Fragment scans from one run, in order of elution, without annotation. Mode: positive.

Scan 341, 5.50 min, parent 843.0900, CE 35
803.2643:100 796.4600:24 683.2745:13 644.7036:49 625.8822:20 588.3026:28 549.4339:78

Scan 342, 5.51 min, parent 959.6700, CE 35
887.7598:97 879.7706:86 843.4426:59 732.7735:100

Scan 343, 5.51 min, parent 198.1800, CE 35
181.1183:14 180.0399:63 170.0251:38 168.1188:11 156.8633:100 153.1156:11 127.8589:22 121.0537:33 113.9913:40 110.8952:35 107.0220:49 99.9692:18 98.9962:13 96.9829:69 94.8894:28 92.9108:18 82.9950:51 69.0574:13

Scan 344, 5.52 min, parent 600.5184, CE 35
564.6713:8 559.1708:5 554.9777:18 509.5734:15 495.4465:100 467.1993:18 411.0673:6 397.9130:15 355.1493:9 327.2031:31 300.2536:10

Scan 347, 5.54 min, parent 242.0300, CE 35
225.0535:5 224.0459:6 223.0654:1 221.7552:3 218.9538:3 214.0220:4 200.8143:100 195.8969:2 193.2074:1 126.0443:2

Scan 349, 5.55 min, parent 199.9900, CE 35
182.1292:7 176.7918:2 170.1048:1 158.9048:100 154.0849:5 143.9430:3 128.9165:1 114.1123:2 94.9987:2

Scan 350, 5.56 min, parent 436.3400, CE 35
419.3582:3 417.8708:8 412.4887:3 409.2596:1 400.2654:3 397.8012:8 395.4762:2 390.9596:100 339.9365:5 299.7621:3 278.8194:3 260.8055:2 184.9990:1 155.1511:2 148.8971:1

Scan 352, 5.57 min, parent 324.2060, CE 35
268.1555:100 212.1197:3

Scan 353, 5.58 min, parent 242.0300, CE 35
224.1056:10 222.9263:1 221.2443:2 219.0058:2 213.9311:3 200.8398:100 199.2319:6 197.0253:6 137.8218:1 135.9603:2

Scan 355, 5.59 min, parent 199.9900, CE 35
182.0618:11 178.8994:2 172.1483:2 163.9996:1 158.8981:100 154.0459:8 97.9627:3 96.1119:1

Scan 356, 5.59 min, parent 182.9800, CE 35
165.1230:2 159.7419:3 141.8988:100

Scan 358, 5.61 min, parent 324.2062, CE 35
268.1964:100 212.1281:5

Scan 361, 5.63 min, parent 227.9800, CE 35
211.0326:2 210.0965:4 200.1833:1 186.9466:100 182.1415:1 156.0068:1

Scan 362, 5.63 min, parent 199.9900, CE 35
182.0546:10 181.0314:3 177.0067:1 158.8471:100 154.0744:6 152.1626:2 142.1254:1 128.1297:1 98.1052:2 69.9307:2

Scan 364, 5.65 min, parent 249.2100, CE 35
231.0712:16 229.0706:2 227.9148:2 220.9801:4 208.9245:1 202.9482:10 193.1616:4 189.1739:1 174.9813:11 172.9317:100 158.9996:6 132.8393:2 119.0587:1 116.9115:10 114.9298:30 100.9958:7 85.0733:2

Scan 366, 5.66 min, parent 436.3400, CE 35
419.1499:6 416.9115:4 411.7797:1 408.1139:4 405.4884:3 400.2219:2 391.1252:100 354.8602:1 279.0439:2 260.7307:2 260.0489:3

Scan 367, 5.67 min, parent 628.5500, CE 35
626.5602:9 610.7939:26 610.0587:8 600.1874:10 598.1077:10 582.9547:8 581.9152:3 564.9095:5 540.5235:23 523.7108:26 495.6646:7 486.2915:9 439.2723:14 411.3553:5 407.9709:16 383.3855:46 355.3431:100 327.3980:30

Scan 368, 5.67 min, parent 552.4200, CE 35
535.2186:38 510.6552:94 509.4088:81 400.7943:50 239.0540:100 212.0247:16 183.1447:14

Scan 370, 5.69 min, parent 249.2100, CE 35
231.1665:11 220.8322:11 207.9891:2 202.9716:2 193.0055:3 190.9781:2 175.0459:8 173.0063:100 158.9390:7 114.9772:30 100.8948:7

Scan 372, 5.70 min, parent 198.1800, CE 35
181.0728:16 180.1216:51 170.1492:15 163.1704:14 156.9179:100 156.1397:25 151.9739:14 139.1623:12 128.0600:30 121.0558:26 114.0369:18 110.9980:17 106.9868:25 97.0145:55 94.8861:29 82.9990:27 81.0454:18 69.0073:11

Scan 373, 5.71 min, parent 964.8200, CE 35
931.3174:32 908.2592:30 856.8084:100

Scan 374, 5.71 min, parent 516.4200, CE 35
498.2141:31 496.7263:3 439.4495:8 420.9747:8 411.4272:100 407.2755:41 389.2220:4 382.1353:3 358.0733:14 299.2882:40 271.2327:27

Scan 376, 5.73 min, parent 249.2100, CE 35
231.0372:1 222.1712:2 205.0257:8 203.1650:8 174.8808:7 172.9232:100 158.8876:8 134.9909:4 117.0443:7 114.8921:22

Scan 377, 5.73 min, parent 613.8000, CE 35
596.6594:62 579.1202:100 577.7427:40 573.2751:52 535.1198:56 520.6234:68 517.8277:80 512.3134:57 508.7215:21 507.7603:24 466.9930:34 341.3678:68 281.9778:48 269.0503:71

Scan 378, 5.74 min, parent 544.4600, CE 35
525.4827:10 523.3411:14 507.6990:12 499.0641:10 498.0649:4 494.4145:9 439.3953:100 411.3635:8 383.2362:20 355.3369:31 327.3513:45 299.1635:34 271.2297:39

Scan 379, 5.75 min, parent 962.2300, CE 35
825.6629:100

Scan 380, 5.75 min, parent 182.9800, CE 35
173.8499:21 164.9293:100 155.0449:63 152.9225:20 140.0208:6 139.1024:74 137.0365:20 113.0646:8 108.9558:11 105.0692:87 84.0590:7 80.9903:14

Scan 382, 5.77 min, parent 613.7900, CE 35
595.8799:19 574.8829:23 571.8611:37 568.4599:42 543.9677:13 522.3491:25 516.0929:76 508.0659:16 503.3911:11 494.2961:46 470.0074:6 362.2232:100 339.3442:8 311.0143:11

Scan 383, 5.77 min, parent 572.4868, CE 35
540.7910:6 497.8483:14 462.4517:23 439.3791:46 415.2275:5 411.2403:6 392.1326:7 383.3542:42 355.4057:83 327.2016:59 299.3334:100 291.2361:26

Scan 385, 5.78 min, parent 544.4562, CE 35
527.5649:13 526.4525:11 525.7906:15 508.0347:7 501.9710:9 496.6931:26 481.9779:6 480.1245:16 479.2473:7 427.1600:6 416.7457:7 411.4284:38 383.2766:52 365.2807:15 355.3116:54 327.3336:49 299.2935:65 271.1707:100

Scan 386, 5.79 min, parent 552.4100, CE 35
533.6156:29 494.5664:39 491.3876:46 463.4293:28 383.8787:100 238.8360:34 165.0491:20

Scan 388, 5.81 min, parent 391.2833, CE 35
386.7159:29 374.0268:25 361.1713:8 356.9568:5 346.1725:14 331.3964:10 304.8875:3 303.6929:9 302.9765:4 300.9179:17 280.0996:80 279.1652:57 226.8336:13 188.9783:24 166.9526:52 150.0715:30 149.0445:100 114.0167:7

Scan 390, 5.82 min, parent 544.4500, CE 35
526.4267:17 525.7181:7 524.2967:30 508.1950:12 506.7770:4 503.7629:6 497.8214:18 479.8613:10 471.9218:7 439.4760:100 428.7543:6 411.2862:54 398.1070:8 383.3383:10 336.4175:42 298.9794:4 298.2520:4 271.1904:22

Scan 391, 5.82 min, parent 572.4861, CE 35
567.8641:36 564.0765:21 555.7320:82 554.3297:20 530.8420:44 525.8050:66 516.7645:25 500.2436:11 479.9046:63 467.4291:79 447.6969:8 439.6583:22 411.4766:21 355.2386:83 345.8591:15 327.2031:63 299.2892:100 271.0070:17

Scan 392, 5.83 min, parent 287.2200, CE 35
274.8957:15 270.9177:24 269.1681:100 257.2983:3 250.1398:6 246.8850:16 245.8464:9 242.9427:4 231.2509:7 228.8284:7 226.2856:6 224.9709:45 222.9273:6 175.9306:6 174.9888:17 143.0555:3 124.8628:6 111.0184:6

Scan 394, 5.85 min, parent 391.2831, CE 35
373.7882:16 369.1613:5 351.0143:5 346.7000:6 323.2591:4 279.9181:77 279.1470:47 261.9560:41 261.2358:19 258.0142:3 166.9194:100 150.0942:61 148.9262:87

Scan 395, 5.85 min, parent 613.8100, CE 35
594.9843:17 572.4455:29 567.6680:12 566.6182:44 565.0031:54 523.5621:17 442.3419:100 430.9534:12

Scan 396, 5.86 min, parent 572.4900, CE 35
565.9771:32 554.2444:65 543.5391:41 527.4655:80 416.4311:23 383.4269:41 355.2667:100 327.2709:20 299.1577:12 297.3373:17 287.0309:28

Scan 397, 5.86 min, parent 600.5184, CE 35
582.4901:5 563.8799:27 562.9127:13 553.9712:22 541.9405:13 511.8117:10 495.5924:100 494.9319:11 467.6987:21 439.7518:17 383.2986:77 381.1631:21 327.1574:59 299.0380:19 219.1216:23 209.0125:7

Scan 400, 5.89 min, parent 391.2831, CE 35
374.2430:9 368.7158:4 365.4269:5 363.7028:12 350.8555:23 347.0223:2 279.8889:100 278.7601:12 263.0665:2 180.0861:2 167.9303:7 166.9875:31 150.1306:12 148.9403:72 121.0824:6

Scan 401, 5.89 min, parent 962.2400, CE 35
924.5733:100 918.5706:71 619.3227:60 531.4611:73

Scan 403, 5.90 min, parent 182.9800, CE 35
165.0469:3 141.9031:100 138.8726:1

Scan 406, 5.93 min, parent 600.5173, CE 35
581.7766:31 577.4340:23 566.0478:18 558.7159:28 540.9412:6 495.5894:43 494.3772:21 439.7228:30 383.4374:100 355.3029:39 327.3326:39 218.7927:7

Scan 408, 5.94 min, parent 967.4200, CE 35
927.3788:100 880.8416:43 584.4034:54 477.9092:30 411.4263:39

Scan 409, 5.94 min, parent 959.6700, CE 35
912.6241:49 846.2858:100 459.4600:54

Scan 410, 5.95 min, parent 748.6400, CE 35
698.1318:100

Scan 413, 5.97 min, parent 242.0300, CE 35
224.2608:13 218.8245:3 200.9788:100 200.2565:14 145.1664:4

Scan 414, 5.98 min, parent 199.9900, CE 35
183.0712:3 182.0801:15 180.9233:3 171.1247:1 158.9348:100 154.1355:6 142.0311:2 134.9321:1 127.8534:1 122.1078:2 115.1128:1 108.1024:3

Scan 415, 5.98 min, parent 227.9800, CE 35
211.2654:3 210.1668:4 207.1516:2 199.9882:5 191.2387:2 186.9068:100 154.0687:2

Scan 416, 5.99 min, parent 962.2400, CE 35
668.0355:66 661.7100:100 361.6865:70

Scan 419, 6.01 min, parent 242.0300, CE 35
233.2722:2 225.1619:3 224.2034:8 213.8706:5 210.2391:1 200.9496:100 196.0823:2 135.0715:1

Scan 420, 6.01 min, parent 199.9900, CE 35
182.1867:6 176.9251:5 171.9885:1 158.9024:100 157.1914:2 154.0674:5 142.0683:2 128.8803:2 102.0045:2 83.8899:1 82.9634:2

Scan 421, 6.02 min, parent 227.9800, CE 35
211.0558:2 210.1082:6 209.1992:2 204.8747:1 200.0071:2 191.2230:1 186.9591:100 182.1034:3

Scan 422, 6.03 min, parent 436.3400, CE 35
419.3279:2 417.8067:5 417.0368:1 400.8986:2 400.1159:1 391.8020:2 391.0293:100 377.9704:2 341.3888:2 324.9185:1 278.9777:2

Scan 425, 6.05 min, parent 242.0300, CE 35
225.2443:4 224.2566:6 223.1155:3 218.8959:1 214.0001:6 202.2251:1 200.9359:100 183.0133:1 167.9666:1

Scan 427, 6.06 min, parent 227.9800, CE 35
211.1366:3 200.1536:4 191.9765:2 186.8671:100 136.1178:1 95.0047:1

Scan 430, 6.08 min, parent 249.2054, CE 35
230.8744:13 220.8243:6 212.8837:1 204.8816:3 203.0644:8 192.9541:3 190.9696:2 176.9643:1 175.0461:7 172.9508:100 158.9034:7 132.9184:1 126.9201:2 116.9335:9 100.9730:3

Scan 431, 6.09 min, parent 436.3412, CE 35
419.2009:3 418.4046:4 404.9068:2 391.0165:100 236.1609:2 217.1113:2 149.0079:1

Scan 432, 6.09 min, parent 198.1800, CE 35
181.0741:33 179.8849:69 170.1662:23 162.9840:52 156.8295:62 127.9207:87 125.1648:32 121.1073:100 110.9987:65 107.0226:20 100.0313:24 96.9701:87 94.9452:49 92.9871:53 86.0551:28 82.9962:65 81.0132:41 68.9482:32

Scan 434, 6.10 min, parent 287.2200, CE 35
269.2640:33 259.9944:9 253.2159:6 246.0440:46 241.0495:17 225.1062:100 224.1202:8 222.8881:26 219.1358:8 211.1783:10 202.0322:13 200.9807:23 199.0893:19 188.7964:22 175.1105:22 146.9446:21 143.1161:10 125.1168:15

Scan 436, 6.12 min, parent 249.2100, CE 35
230.9615:4 219.9910:3 208.0559:4 204.7598:2 192.9314:11 177.0644:11 175.0577:5 172.9707:100 161.1641:1 116.9583:5 115.9355:4

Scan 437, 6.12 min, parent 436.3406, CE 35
427.1913:7 419.7484:3 419.1079:1 412.4051:1 408.8313:5 405.2769:1 395.0796:1 393.2543:2 391.1325:100 383.3764:1 381.3907:3 354.8986:4 167.1183:2

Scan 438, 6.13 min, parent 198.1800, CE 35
181.1363:18 180.0846:21 156.9571:100 152.1283:18 141.9830:14 137.9612:19 128.1702:29 124.8815:10 120.9616:23 114.1302:15 112.9431:12 110.9312:48 107.0701:23 100.0739:67 97.0586:62 95.1190:21 93.0496:10 81.0659:14

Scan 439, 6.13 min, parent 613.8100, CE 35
572.5974:85 468.4960:100 427.6464:24

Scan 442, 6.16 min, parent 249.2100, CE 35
234.9745:9 231.0247:9 225.8343:2 207.0546:2 193.1731:5 174.8393:13 173.0704:100 158.9966:4 122.1401:4 116.9699:18 114.8696:54

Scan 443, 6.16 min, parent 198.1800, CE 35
181.2209:61 179.9429:75 170.1675:42 152.0972:28 128.1564:89 125.1363:27 121.0267:100 113.9730:28 111.0105:43 109.0106:31 106.9662:65 100.0510:21 96.9778:96 95.0058:39 93.0227:40 85.9856:33 68.8971:40 67.0435:17

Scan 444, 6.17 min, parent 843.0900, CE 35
824.9822:43 801.4434:45 789.4513:100 761.4828:12 756.9147:40

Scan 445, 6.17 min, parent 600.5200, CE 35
563.6716:17 495.3625:8 473.7773:12 453.7344:21 439.3649:35 411.4088:100 355.2838:13

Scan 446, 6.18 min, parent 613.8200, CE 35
583.6105:100 541.1083:74 536.3871:34

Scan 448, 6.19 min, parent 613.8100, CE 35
601.3666:100 597.6683:60 577.7585:34 567.4636:10 551.6876:53 523.9586:57 507.8589:23 402.1422:18 357.0165:19 351.4012:27 327.3015:36 263.3178:58

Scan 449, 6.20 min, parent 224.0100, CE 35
208.0650:5 207.1788:50 205.8921:15 201.1013:3 196.1537:4 193.0217:2 182.9002:100 177.9898:2 167.9321:1 165.1474:1 163.9913:2 153.0155:1 148.9899:2 140.0135:1 138.9490:1

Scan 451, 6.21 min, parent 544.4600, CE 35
528.5081:14 527.0560:18 523.6342:21 518.6577:8 502.7291:10 499.2457:8 498.1547:20 484.5515:10 439.5399:95 438.8281:10 411.3885:68 389.7484:4 383.4368:60 327.3319:28 299.2283:100

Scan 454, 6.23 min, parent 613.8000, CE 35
596.2441:100 569.9946:60 567.4362:49 486.6897:83 365.3193:54

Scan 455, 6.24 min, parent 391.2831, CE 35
383.6798:12 369.2150:29 355.1210:11 280.0040:94 279.1338:49 261.0204:21 259.1364:11 167.8973:41 150.0219:55 149.0790:100

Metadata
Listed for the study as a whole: food metagenome, blank sample
Mass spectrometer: LTQ-FT (Thermo Fisher Scientific)
Run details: food: Cheeses (processed); organism: food metagenome
Dataset: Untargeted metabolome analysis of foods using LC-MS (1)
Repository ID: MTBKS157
